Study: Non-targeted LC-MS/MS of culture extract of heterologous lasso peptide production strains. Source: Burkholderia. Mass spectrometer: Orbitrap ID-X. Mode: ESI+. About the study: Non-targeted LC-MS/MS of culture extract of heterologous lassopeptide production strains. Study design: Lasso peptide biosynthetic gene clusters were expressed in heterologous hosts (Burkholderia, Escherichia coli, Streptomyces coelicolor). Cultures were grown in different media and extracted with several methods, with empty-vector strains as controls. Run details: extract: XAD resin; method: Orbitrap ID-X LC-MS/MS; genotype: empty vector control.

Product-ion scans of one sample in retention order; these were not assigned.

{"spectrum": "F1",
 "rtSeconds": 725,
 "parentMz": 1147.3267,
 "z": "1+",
 "peaks": [[355.0697,100],[359.0284,56],[285.0100,48],[299.0620,45],[356.0704,36],[357.0673,35],[429.0891,28],[371.1015,24],[281.0512,23],[149.0445,23],[360.0290,19],[341.0190,18],[430.0900,17],[268.9787,17]]}

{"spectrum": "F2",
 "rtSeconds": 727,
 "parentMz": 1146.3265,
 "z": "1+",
 "peaks": [[355.0713,100],[359.0298,52],[299.0632,41],[285.0113,39],[429.0915,32],[371.1029,23],[341.0195,18],[281.0528,17],[149.0451,15],[268.9798,13],[225.0436,11],[223.0646,9],[445.1230,8],[415.0397,7]]}

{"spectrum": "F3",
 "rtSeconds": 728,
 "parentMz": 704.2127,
 "peaks": [[89.0610,100],[357.0756,52],[133.0882,50],[355.0770,41],[223.0682,27],[356.0778,25],[431.0966,21],[361.0339,21],[285.0158,19],[359.0361,18],[299.0689,18],[373.1065,17],[90.0645,15],[91.0588,14]]}

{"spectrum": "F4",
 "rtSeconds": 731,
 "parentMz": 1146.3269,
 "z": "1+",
 "peaks": [[355.0701,100],[359.0287,56],[285.0103,48],[299.0622,45],[356.0709,41],[357.0677,38],[429.0901,31],[281.0519,24],[371.1021,24],[360.0287,22],[149.0447,21],[361.0265,20],[341.0187,18],[431.0883,15]]}

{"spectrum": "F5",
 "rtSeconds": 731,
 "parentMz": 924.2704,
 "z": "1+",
 "peaks": [[355.0695,100],[359.0281,43],[285.0099,34],[299.0620,34],[429.0885,31],[371.1010,28],[281.0514,16],[341.0178,15],[223.0636,14],[149.0446,13],[268.9786,10],[225.0432,10],[445.1199,8],[167.0553,5]]}

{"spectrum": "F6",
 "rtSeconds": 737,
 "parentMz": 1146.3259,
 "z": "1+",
 "peaks": [[355.0693,100],[359.0279,53],[285.0099,40],[299.0620,37],[429.0886,33],[371.1009,23],[341.0175,19],[149.0447,17],[281.0515,16],[268.9785,14],[225.0430,12],[223.0635,9],[445.1198,8],[221.0844,7]]}

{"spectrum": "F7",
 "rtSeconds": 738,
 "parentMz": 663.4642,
 "peaks": [[663.4649,100],[495.2661,50],[439.2040,26],[551.3285,24],[607.3909,14],[383.1413,11],[89.0594,6],[133.0859,2],[327.0791,2],[117.0908,2]]}

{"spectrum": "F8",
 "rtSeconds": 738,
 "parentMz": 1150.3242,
 "peaks": [[355.0713,100],[357.0691,94],[356.0723,67],[299.0639,56],[285.0113,52],[361.0278,49],[359.0294,47],[360.0297,37],[431.0908,34],[149.0451,31],[358.0701,30],[286.0121,27],[300.0646,27],[429.0928,27]]}

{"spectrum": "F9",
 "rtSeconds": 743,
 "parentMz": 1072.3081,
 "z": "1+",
 "peaks": [[355.0698,100],[359.0284,54],[299.0622,42],[285.0102,35],[429.0890,30],[371.1015,20],[281.0512,18],[341.0183,18],[149.0448,16],[445.1204,12],[225.0424,12],[268.9792,11],[223.0643,9],[221.0846,8]]}

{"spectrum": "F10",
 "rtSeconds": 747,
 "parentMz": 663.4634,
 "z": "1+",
 "peaks": [[663.4642,100],[495.2657,60],[439.2035,29],[551.3282,26],[607.3909,16],[383.1412,11],[89.0593,4],[327.0785,3],[522.4608,2]]}

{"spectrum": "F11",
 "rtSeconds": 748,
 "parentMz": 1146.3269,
 "peaks": [[355.0699,100],[359.0285,53],[299.0623,42],[285.0102,40],[429.0893,33],[371.1014,27],[341.0183,19],[281.0517,17],[149.0450,15],[268.9789,13],[225.0432,12],[445.1205,10],[223.0643,9],[415.0378,7]]}

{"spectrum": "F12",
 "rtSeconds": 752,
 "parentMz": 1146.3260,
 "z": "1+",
 "peaks": [[355.0699,100],[359.0285,55],[285.0099,50],[299.0620,45],[356.0705,45],[357.0682,37],[429.0898,30],[149.0442,26],[371.1021,23],[360.0288,22],[361.0266,20],[281.0514,20],[341.0181,17],[268.9787,15]]}

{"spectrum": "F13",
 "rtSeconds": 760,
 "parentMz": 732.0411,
 "peaks": [[89.0610,100],[133.0880,62],[87.0453,26],[177.1153,20],[117.0928,10],[221.1426,8],[547.3438,7],[101.0613,6],[131.0724,6],[102.0690,5]]}

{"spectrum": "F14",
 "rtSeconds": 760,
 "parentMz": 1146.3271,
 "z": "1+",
 "peaks": [[355.0703,100],[359.0289,51],[285.0105,42],[299.0625,40],[429.0897,34],[371.1020,24],[341.0187,20],[281.0521,20],[149.0450,16],[268.9791,13],[225.0433,12],[445.1208,9],[223.0641,8],[221.0847,6]]}

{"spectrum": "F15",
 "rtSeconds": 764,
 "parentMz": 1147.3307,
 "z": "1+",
 "peaks": [[355.0695,100],[359.0282,53],[285.0099,48],[299.0619,46],[356.0702,42],[357.0677,36],[429.0890,30],[371.1012,23],[149.0445,22],[281.0513,22],[341.0180,21],[360.0282,20],[361.0262,18],[430.0895,16]]}

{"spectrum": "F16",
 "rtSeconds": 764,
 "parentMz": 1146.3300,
 "peaks": [[355.0694,100],[359.0280,51],[285.0099,39],[299.0620,38],[429.0886,33],[371.1011,23],[341.0179,19],[281.0514,19],[149.0448,15],[268.9787,13],[225.0430,11],[223.0637,9],[445.1198,8],[221.0845,7]]}

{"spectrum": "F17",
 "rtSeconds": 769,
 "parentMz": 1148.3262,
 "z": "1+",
 "peaks": [[355.0691,100],[357.0674,96],[356.0698,71],[285.0095,57],[299.0617,51],[361.0257,49],[359.0273,49],[360.0281,37],[431.0872,37],[301.0593,32],[149.0441,32],[287.0073,31],[358.0679,29],[286.0098,28]]}

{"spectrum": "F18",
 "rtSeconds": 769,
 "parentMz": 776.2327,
 "peaks": [[355.0695,100],[299.0616,46],[359.0280,42],[89.0591,40],[285.0097,34],[133.0852,33],[371.1011,32],[223.0632,27],[429.0893,26],[281.0509,26],[341.0176,17],[149.0441,15],[692.4670,14],[225.0425,12]]}

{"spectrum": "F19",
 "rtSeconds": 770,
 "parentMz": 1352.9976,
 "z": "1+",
 "peaks": [[157.1225,100],[1353.0017,33],[233.1757,14],[175.1333,11],[144.1696,5]]}

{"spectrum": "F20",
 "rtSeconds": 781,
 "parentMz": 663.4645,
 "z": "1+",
 "peaks": [[663.4719,100],[495.2712,58],[439.2086,30],[551.3351,24],[607.3985,15],[383.1456,10],[522.4665,4],[89.0602,3],[327.0816,2]]}

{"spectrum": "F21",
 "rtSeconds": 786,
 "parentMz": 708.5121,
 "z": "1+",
 "peaks": [[495.2788,100],[551.3429,57],[607.4076,45],[663.4709,38],[439.2151,36],[383.1514,8],[495.1898,6]]}

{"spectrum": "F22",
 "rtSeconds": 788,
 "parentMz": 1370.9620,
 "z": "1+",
 "peaks": [[495.2652,100],[663.4527,91],[664.4562,86],[551.3276,70],[607.3907,61],[496.2682,58],[608.3941,49],[552.3312,44],[439.2033,31],[709.5146,18],[708.5112,16],[440.2061,14],[383.1406,8],[327.0780,4]]}

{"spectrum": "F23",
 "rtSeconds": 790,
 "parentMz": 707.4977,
 "peaks": [[707.5050,100],[496.2790,51],[608.4068,33],[552.3433,32],[495.2758,29],[664.4709,22],[440.2155,14],[439.2123,14],[551.3399,12],[607.4042,7],[157.1250,6],[117.0927,6],[115.0772,6],[89.0610,5]]}

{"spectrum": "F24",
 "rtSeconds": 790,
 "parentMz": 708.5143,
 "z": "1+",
 "peaks": [[495.2754,100],[551.3398,62],[607.4035,50],[663.4670,41],[439.2123,34],[383.1489,8],[708.5133,4]]}

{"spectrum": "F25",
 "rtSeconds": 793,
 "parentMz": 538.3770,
 "peaks": [[538.3756,100],[283.2828,69],[282.2795,56],[281.2956,20],[300.3094,20],[299.3060,17],[89.0594,10],[133.0853,5],[327.2017,4]]}

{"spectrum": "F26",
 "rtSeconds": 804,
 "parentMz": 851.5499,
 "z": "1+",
 "peaks": [[283.1517,100],[425.2511,95],[567.3501,61],[709.4475,44],[141.0518,12],[851.5462,11]]}

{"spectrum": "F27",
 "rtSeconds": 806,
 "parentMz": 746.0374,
 "peaks": [[89.0611,100],[133.0883,69],[157.1252,37],[115.0773,24],[547.3442,22],[99.0820,19],[177.1155,15],[87.0455,14],[429.2918,13],[371.2480,10],[117.0930,8],[97.0663,6],[353.2352,6],[487.3353,5]]}

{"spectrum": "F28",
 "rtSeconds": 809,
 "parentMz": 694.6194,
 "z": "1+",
 "peaks": [[89.0593,100],[327.2013,68],[133.0856,68],[177.1119,14],[694.6199,12],[283.1750,6],[239.1490,5],[87.0437,4]]}

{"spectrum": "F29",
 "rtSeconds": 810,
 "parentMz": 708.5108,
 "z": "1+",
 "peaks": [[495.2790,100],[551.3431,59],[708.5140,46],[607.4078,44],[663.4711,37],[439.2153,34],[89.0616,18],[133.0889,12],[383.1513,10],[327.2100,7]]}

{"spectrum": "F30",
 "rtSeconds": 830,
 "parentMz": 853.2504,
 "peaks": [[356.0714,100],[357.0691,91],[355.0710,73],[358.0695,67],[299.0629,49],[285.0115,48],[359.0302,40],[360.0311,35],[287.0082,34],[286.0119,33],[300.0649,33],[301.0604,29],[223.0642,29],[361.0268,28]]}

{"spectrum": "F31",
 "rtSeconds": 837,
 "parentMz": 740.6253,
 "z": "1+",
 "peaks": [[89.0610,100],[133.0881,69],[134.0913,20],[90.0644,19],[239.1535,17],[87.0453,15],[613.4921,13],[101.0612,13],[95.0869,12],[221.1422,11],[240.1571,11],[725.6193,10],[151.1506,9],[177.1151,9]]}

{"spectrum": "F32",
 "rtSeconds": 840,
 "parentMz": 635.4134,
 "peaks": [[635.4137,100],[89.0589,27],[226.9502,26],[239.1473,19],[133.0848,14],[158.9629,14],[90.9759,13],[240.1504,7],[493.3454,6],[87.0434,3],[102.0667,3],[362.9248,3],[167.1031,3],[134.0889,2]]}
